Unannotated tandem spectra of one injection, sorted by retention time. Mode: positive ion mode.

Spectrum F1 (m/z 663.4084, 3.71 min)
70.032 15
86.066 4
183.129 21
211.126 5
229.138 100
230.141 14
239.124 6
322.166 25
323.169 5
407.258 4

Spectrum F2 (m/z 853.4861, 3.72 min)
183.129 100
211.126 54
266.100 32
324.219 29
385.180 56
413.175 67
441.302 76
510.233 24
595.320 33
623.320 26

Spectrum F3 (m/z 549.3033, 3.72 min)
85.034 27
86.065 17
120.054 22
127.013 50
145.026 17
211.129 28
229.093 42
239.164 28
247.103 100
285.172 60

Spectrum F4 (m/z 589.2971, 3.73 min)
70.031 5
86.066 8
110.044 7
120.054 8
129.077 7
211.127 5
229.138 7
245.112 5
287.098 12
589.297 100

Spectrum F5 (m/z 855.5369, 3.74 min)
183.129 88
211.127 95
217.116 39
229.139 29
324.219 64
387.232 41
441.301 100
512.283 29
625.374 38
855.535 81

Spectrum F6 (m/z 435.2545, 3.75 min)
116.043 10
120.054 14
151.100 40
165.080 10
179.098 10
207.095 100
208.097 19
222.093 26
335.184 61
336.187 10

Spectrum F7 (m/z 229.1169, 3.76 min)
103.025 17
105.041 100
110.019 19
110.044 27
125.045 94
144.058 11
147.039 11
161.049 12
210.071 18
229.117 13

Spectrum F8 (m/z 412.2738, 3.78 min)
70.032 33
86.065 21
110.042 14
120.055 18
136.051 13
154.099 100
155.104 14
182.097 67
280.118 13
410.157 13

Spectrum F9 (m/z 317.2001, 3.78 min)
70.031 7
84.050 8
86.065 10
110.044 7
129.077 16
134.036 8
203.063 100
204.065 14
253.180 8
271.193 7

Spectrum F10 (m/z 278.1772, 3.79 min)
91.024 44
105.042 52
117.043 60
155.063 37
179.065 37
191.066 100
203.068 38
205.083 51
218.092 66
233.116 61

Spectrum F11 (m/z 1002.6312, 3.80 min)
180.082 3
211.128 1
229.139 1
293.173 1
364.250 1
392.249 2
493.298 2
760.461 1
871.536 1
1002.630 100

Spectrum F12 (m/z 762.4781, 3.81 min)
70.032 15
86.065 11
183.130 58
211.126 24
229.138 100
324.180 10
393.242 10
421.238 29
439.286 11
534.329 11

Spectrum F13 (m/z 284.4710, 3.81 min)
70.032 11
81.002 10
93.015 9
110.044 100
120.054 11
129.078 10
156.053 23
169.080 11
211.103 34
235.102 28

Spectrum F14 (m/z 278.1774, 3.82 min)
91.024 48
105.042 51
117.043 59
155.063 35
179.065 35
191.066 100
203.067 35
205.083 52
218.092 65
233.116 56

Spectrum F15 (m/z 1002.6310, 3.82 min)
180.082 2
390.234 3
489.303 5
572.342 3
590.355 3
671.415 4
760.465 7
761.469 2
873.548 2
1002.630 100

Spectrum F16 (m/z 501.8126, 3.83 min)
86.066 100
110.044 28
120.054 56
129.076 35
132.077 44
152.084 36
157.111 37
180.081 29
244.081 35
245.171 38

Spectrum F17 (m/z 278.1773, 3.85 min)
91.024 51
105.042 54
117.043 61
179.065 37
191.066 100
203.067 38
204.074 37
205.082 53
218.092 64
233.116 59

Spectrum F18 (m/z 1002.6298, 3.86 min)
120.054 4
229.139 5
489.302 5
572.342 6
590.356 6
671.415 5
689.429 4
760.461 8
761.462 4
1002.629 100

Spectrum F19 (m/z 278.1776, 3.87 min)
91.024 50
105.042 54
117.043 65
155.063 37
179.065 38
191.066 100
203.067 43
205.082 56
218.092 67
233.116 61

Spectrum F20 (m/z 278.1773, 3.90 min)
91.024 51
105.042 60
117.043 70
155.063 39
178.057 38
191.066 100
203.068 44
205.083 54
218.092 65
233.116 65

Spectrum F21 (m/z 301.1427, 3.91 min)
105.041 15
110.043 11
111.064 11
124.038 14
138.053 10
146.072 11
153.080 100
210.084 11
257.149 16
301.142 40

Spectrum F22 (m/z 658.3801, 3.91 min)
70.032 9
86.066 13
110.044 10
120.054 15
183.128 18
217.117 16
229.139 100
230.141 17
281.136 10
283.153 26

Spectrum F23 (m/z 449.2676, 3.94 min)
86.065 15
110.043 22
120.054 33
163.017 16
165.118 18
188.051 15
221.111 25
241.084 16
259.095 17
449.268 100

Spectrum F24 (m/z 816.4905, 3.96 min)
86.065 15
136.051 100
137.055 10
235.092 12
338.198 47
473.272 28
501.267 77
502.271 22
572.306 61
573.309 21

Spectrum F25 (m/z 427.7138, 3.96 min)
86.065 71
129.077 19
147.021 24
348.165 79
348.669 40
371.170 100
371.671 41
380.174 20
411.188 22
427.714 51

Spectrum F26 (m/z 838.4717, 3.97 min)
136.051 3
338.198 2
501.265 3
572.310 2
612.300 3
679.381 3
725.388 18
726.390 6
835.420 2
838.473 100

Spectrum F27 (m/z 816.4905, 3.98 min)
86.065 16
136.051 100
137.055 10
235.092 11
338.198 47
473.272 26
501.268 70
502.271 21
572.306 55
573.310 19

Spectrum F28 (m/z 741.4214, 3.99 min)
227.101 12
255.099 51
256.102 8
283.095 100
284.099 19
380.153 89
381.156 23
465.245 8
493.240 20
494.243 7

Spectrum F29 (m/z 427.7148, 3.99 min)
86.066 97
110.043 29
120.055 25
129.076 25
348.166 99
348.667 40
371.171 100
371.673 48
411.188 29
427.714 75

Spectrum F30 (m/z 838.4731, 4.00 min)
86.066 2
136.052 3
572.305 2
612.301 3
679.386 2
725.388 16
726.393 5
727.399 2
835.419 2
838.472 100

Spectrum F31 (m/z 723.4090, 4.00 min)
86.065 24
120.055 19
227.102 17
229.139 27
255.099 60
283.095 100
284.097 16
380.154 61
381.157 15
493.237 16

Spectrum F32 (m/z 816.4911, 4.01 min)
86.066 17
136.051 100
235.092 9
338.198 47
339.201 9
473.272 27
501.267 64
502.270 20
572.306 46
573.308 15

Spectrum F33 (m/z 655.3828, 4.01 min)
70.032 19
183.129 76
184.133 9
211.126 34
228.154 67
229.156 10
281.137 100
282.139 13
400.216 6
428.211 20

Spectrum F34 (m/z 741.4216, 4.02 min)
227.102 14
255.099 55
256.101 9
283.096 100
284.099 18
380.153 87
381.157 24
465.246 8
493.240 18
494.245 6

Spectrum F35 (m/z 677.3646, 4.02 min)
86.066 2
120.054 2
183.129 2
229.141 2
250.139 3
422.199 4
494.271 22
495.272 6
632.338 2
677.364 100

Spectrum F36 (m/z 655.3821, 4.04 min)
70.032 28
86.065 6
183.129 83
184.133 11
211.126 36
228.154 68
229.151 12
281.137 100
282.140 19
428.213 21

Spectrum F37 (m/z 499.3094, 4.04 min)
86.065 100
110.043 9
120.055 17
156.080 21
157.111 13
185.108 8
195.069 14
227.121 8
245.171 17
255.119 25

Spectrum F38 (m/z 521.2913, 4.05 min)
86.066 4
208.078 4
224.071 4
295.115 65
296.117 10
362.196 10
408.204 100
409.207 23
410.207 4
521.292 76

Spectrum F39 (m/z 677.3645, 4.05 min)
110.043 4
120.055 4
191.052 3
228.153 3
229.138 4
245.114 3
422.200 4
494.270 22
495.276 6
677.364 100

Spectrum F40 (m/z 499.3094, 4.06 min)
86.066 100
87.070 13
110.043 26
120.054 23
132.078 14
156.079 39
157.111 21
195.069 18
245.172 27
255.121 22

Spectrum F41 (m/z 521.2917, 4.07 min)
86.065 7
120.055 4
195.069 6
295.115 53
296.117 10
338.194 6
362.197 12
408.204 100
409.207 30
521.292 75

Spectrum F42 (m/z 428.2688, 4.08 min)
70.032 12
84.050 15
86.066 100
87.069 13
110.042 25
120.054 20
147.019 14
156.054 16
156.080 28
195.070 14

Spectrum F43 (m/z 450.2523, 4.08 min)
120.055 22
160.055 20
179.098 22
195.071 15
207.096 31
224.073 21
337.012 28
337.164 100
338.166 21
450.253 61

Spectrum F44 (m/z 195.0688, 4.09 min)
69.011 2
83.029 9
98.031 1
109.012 5
110.044 26
111.048 2
123.016 15
138.042 100
139.045 4
195.069 26

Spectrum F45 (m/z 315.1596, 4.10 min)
103.025 5
105.042 5
110.045 5
137.046 6
138.054 31
151.064 7
167.096 100
168.101 11
271.168 8
315.158 8

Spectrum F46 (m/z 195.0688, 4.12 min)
70.031 2
83.029 7
98.031 2
109.012 5
110.044 27
123.017 19
138.042 100
139.045 3
154.049 2
195.069 26

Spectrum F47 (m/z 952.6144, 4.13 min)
225.107 42
338.198 90
437.271 65
520.312 73
521.313 29
538.320 33
619.382 100
708.429 60
949.580 68
950.582 42

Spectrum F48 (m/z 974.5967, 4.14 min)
229.136 4
251.125 5
463.287 2
620.390 2
645.395 4
734.439 3
861.506 4
972.488 3
972.608 2
974.595 100

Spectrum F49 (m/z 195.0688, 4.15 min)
69.011 2
83.029 8
109.012 5
110.044 23
111.028 2
123.017 15
138.042 100
139.045 4
154.051 2
195.068 28

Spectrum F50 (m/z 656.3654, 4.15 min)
70.032 15
86.065 2
156.080 3
183.129 4
229.138 100
230.141 14
253.141 4
281.137 39
282.140 8
428.213 2

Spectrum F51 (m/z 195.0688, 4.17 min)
69.011 2
83.029 6
109.012 4
110.044 27
111.027 2
123.017 18
138.042 100
139.045 3
154.051 2
195.069 27

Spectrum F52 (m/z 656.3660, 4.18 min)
70.032 17
120.054 3
183.129 7
184.088 3
217.116 3
229.138 100
230.141 16
281.137 45
282.139 8
428.212 3

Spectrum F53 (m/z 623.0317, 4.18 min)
331.943 13
393.963 23
413.971 13
415.966 13
455.981 22
475.989 22
477.986 37
540.004 100
558.015 32
623.031 84

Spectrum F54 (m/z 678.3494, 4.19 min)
86.066 6
207.093 4
229.138 10
382.165 6
422.196 6
468.205 5
495.253 11
565.261 41
566.266 13
678.348 100

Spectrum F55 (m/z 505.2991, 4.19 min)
86.065 16
120.054 15
132.056 26
150.068 100
178.066 59
208.127 18
219.133 24
236.125 49
264.121 16
349.214 95

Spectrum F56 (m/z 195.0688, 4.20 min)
69.012 2
83.029 8
109.012 6
110.044 24
111.028 2
123.017 16
138.042 100
139.045 3
154.050 2
195.069 28

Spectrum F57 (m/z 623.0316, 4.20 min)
331.943 12
393.964 22
413.971 15
415.965 15
455.984 19
475.989 24
477.986 39
540.004 100
558.014 34
623.031 81

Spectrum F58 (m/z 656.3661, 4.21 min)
70.032 16
86.066 6
120.055 5
183.131 9
184.088 10
195.068 5
229.138 100
230.143 16
281.137 42
282.141 9

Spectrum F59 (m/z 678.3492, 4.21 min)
86.064 7
129.077 8
195.066 7
217.117 9
229.139 44
382.166 9
495.255 17
565.263 49
566.268 13
678.348 100

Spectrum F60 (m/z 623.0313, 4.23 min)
331.944 14
393.964 25
413.970 16
415.966 16
455.983 24
475.989 25
477.985 43
540.004 100
558.014 33
623.031 77

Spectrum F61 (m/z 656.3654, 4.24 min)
70.031 13
86.066 7
110.043 8
120.054 8
159.069 8
183.128 8
229.139 100
230.142 17
281.137 53
282.140 8

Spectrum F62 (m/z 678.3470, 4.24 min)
70.033 15
129.078 14
195.069 15
210.097 13
229.137 63
279.155 13
495.255 17
565.260 41
566.262 20
678.347 100

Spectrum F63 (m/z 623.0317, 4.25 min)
331.944 15
393.963 28
413.971 17
415.967 16
455.983 23
475.989 26
477.984 38
540.004 100
558.015 35
623.032 78

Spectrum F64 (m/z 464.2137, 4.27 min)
70.032 13
86.066 15
120.054 13
136.052 17
187.066 100
188.069 15
193.116 25
221.111 24
255.135 13
464.210 24

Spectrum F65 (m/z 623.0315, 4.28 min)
331.944 15
393.964 22
413.970 17
415.966 15
455.983 19
475.989 23
477.985 38
540.004 100
558.014 35
623.031 74

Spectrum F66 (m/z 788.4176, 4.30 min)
86.065 8
120.054 8
226.103 8
229.139 12
279.156 8
717.383 23
718.391 10
785.413 7
786.425 10
788.419 100

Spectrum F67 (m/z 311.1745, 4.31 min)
110.044 16
111.018 16
153.030 29
166.140 12
180.154 12
181.105 17
191.087 18
209.099 100
210.104 12
237.097 23

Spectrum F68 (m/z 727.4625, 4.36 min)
72.048 15
295.153 33
313.165 61
384.241 13
394.227 76
395.231 19
412.238 100
413.241 27
483.276 58
484.281 19

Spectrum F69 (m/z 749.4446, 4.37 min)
437.266 2
523.272 5
590.354 3
592.333 2
618.343 2
636.358 22
637.359 8
638.366 2
705.419 2
749.444 100

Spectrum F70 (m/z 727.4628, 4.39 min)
72.048 20
295.154 34
313.165 59
394.226 78
395.228 17
398.235 18
412.237 100
413.239 24
483.276 67
484.279 20

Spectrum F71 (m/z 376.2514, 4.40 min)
208.127 6
209.111 25
218.112 10
275.163 14
292.190 34
293.175 18
294.179 4
302.174 35
303.178 8
376.251 100

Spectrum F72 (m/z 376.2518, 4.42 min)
125.045 5
208.127 8
209.111 30
218.112 13
275.163 18
292.190 35
293.176 18
302.175 37
303.178 10
376.252 100

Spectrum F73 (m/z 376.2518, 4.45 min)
208.127 8
209.111 26
210.113 4
218.112 14
275.164 17
292.190 33
293.175 20
302.175 39
303.178 9
376.251 100

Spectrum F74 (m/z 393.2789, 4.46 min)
120.053 12
209.111 6
218.112 5
275.161 5
292.190 11
293.175 11
302.176 22
303.176 6
376.252 100
377.254 30

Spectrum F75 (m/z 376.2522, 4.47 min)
191.101 9
208.127 10
209.111 37
218.111 15
275.162 21
292.190 38
293.175 24
302.174 54
303.176 11
376.251 100

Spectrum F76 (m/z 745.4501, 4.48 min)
195.067 2
211.125 1
398.239 1
432.279 1
534.324 2
545.369 5
591.371 1
636.360 2
688.426 3
745.449 100

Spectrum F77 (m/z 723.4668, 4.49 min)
86.066 46
173.072 40
297.206 19
325.202 100
326.204 19
394.227 8
412.233 12
438.290 59
439.294 15
483.277 11

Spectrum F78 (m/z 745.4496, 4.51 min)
120.052 2
211.126 2
421.240 2
437.189 6
534.329 3
545.371 4
636.356 2
688.422 3
707.349 2
745.449 100

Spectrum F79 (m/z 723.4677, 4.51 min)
86.066 37
173.072 52
297.205 17
325.201 100
326.205 19
394.227 14
412.236 19
437.186 18
438.291 58
439.294 17

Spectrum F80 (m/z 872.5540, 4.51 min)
86.066 12
155.059 6
214.127 10
320.150 30
327.218 100
328.220 21
433.238 6
440.307 58
441.311 19
553.395 9

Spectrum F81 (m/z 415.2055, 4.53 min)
91.024 5
107.057 10
119.059 100
120.063 13
133.040 3
135.056 12
241.096 3
259.107 11
353.190 6
371.203 9

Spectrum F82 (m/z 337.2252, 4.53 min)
84.048 12
98.946 8
110.044 16
120.054 15
150.104 14
256.951 8
259.106 7
292.975 10
309.206 9
337.224 100

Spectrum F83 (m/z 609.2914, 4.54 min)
107.057 6
119.059 51
120.062 7
129.029 3
135.056 22
136.058 4
138.041 6
195.069 100
196.072 10
348.216 3

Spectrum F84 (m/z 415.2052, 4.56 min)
91.023 7
103.027 4
107.058 15
119.059 100
120.062 18
135.056 15
241.096 6
259.108 6
353.192 7
371.204 15

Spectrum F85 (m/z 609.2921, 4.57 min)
107.058 3
119.059 51
120.061 7
135.056 21
136.059 4
138.042 5
195.069 100
196.071 11
348.217 3
371.201 3

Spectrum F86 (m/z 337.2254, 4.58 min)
86.067 9
98.947 14
110.043 31
120.053 10
129.077 8
130.062 7
150.108 10
195.068 11
292.977 10
337.224 100

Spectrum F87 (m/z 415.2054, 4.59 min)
107.058 18
119.059 100
120.059 24
129.078 13
241.061 14
259.071 20
259.107 32
353.191 54
371.202 49
372.206 13

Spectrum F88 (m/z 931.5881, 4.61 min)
182.098 1
320.148 1
377.174 2
577.374 1
818.506 4
819.509 2
927.562 1
928.562 2
929.579 2
931.588 100

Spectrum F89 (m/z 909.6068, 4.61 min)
182.098 71
295.190 100
394.263 78
477.304 91
478.305 29
495.315 44
576.374 91
577.377 29
594.384 26
665.425 68

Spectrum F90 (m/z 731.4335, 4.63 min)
437.266 3
505.259 9
520.309 2
572.339 5
573.347 2
600.333 2
618.347 34
619.348 10
620.354 2
731.433 100

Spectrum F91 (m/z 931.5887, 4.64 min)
86.065 3
155.059 3
325.201 5
326.209 3
377.173 10
378.176 4
438.292 6
439.293 2
818.502 5
931.588 100

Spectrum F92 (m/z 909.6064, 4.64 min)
182.098 68
295.190 100
394.263 71
477.303 85
478.306 22
495.314 42
576.373 85
577.379 29
594.386 33
665.424 56

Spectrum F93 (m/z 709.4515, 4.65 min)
72.049 15
157.111 13
183.093 11
185.110 8
295.153 78
296.156 15
394.227 100
395.230 21
465.266 38
466.268 12

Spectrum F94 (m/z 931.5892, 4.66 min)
86.066 3
155.060 2
325.202 9
326.207 3
377.174 11
378.178 5
438.290 7
439.295 5
818.501 6
931.588 100

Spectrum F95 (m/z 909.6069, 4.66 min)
182.098 69
295.190 87
394.263 75
477.303 100
478.308 23
495.314 47
576.373 98
577.378 32
594.386 35
665.424 69

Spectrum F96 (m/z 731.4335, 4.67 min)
324.180 2
437.272 3
505.261 7
506.263 3
520.305 2
572.340 5
618.347 34
619.348 9
620.354 2
731.432 100

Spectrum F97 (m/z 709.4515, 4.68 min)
72.047 13
157.110 10
183.092 14
254.137 10
295.153 71
366.231 13
394.225 100
395.232 21
465.267 32
466.270 11

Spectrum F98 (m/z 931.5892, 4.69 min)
86.066 5
155.060 4
325.203 14
377.173 16
378.176 6
438.290 13
439.295 6
818.504 6
928.563 4
931.589 100

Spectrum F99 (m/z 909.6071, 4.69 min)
182.097 67
295.190 88
394.264 63
477.304 86
478.308 23
495.315 56
576.374 100
577.376 26
594.384 28
665.424 56

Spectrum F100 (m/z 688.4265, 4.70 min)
376.218 3
477.301 4
478.289 5
545.367 6
573.326 4
591.374 14
592.372 5
686.358 4
686.400 5
688.428 100

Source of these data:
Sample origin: Paenibacillus
MS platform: impact HD
Study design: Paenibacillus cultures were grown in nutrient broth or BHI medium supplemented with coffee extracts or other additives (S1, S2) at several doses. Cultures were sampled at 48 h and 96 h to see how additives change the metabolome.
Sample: time: 48 h; treatment: coffee extract; material: bacterial culture extract; medium: Nutrient Broth
Study: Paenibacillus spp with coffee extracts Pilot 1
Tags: Paenibacillus, Coffee
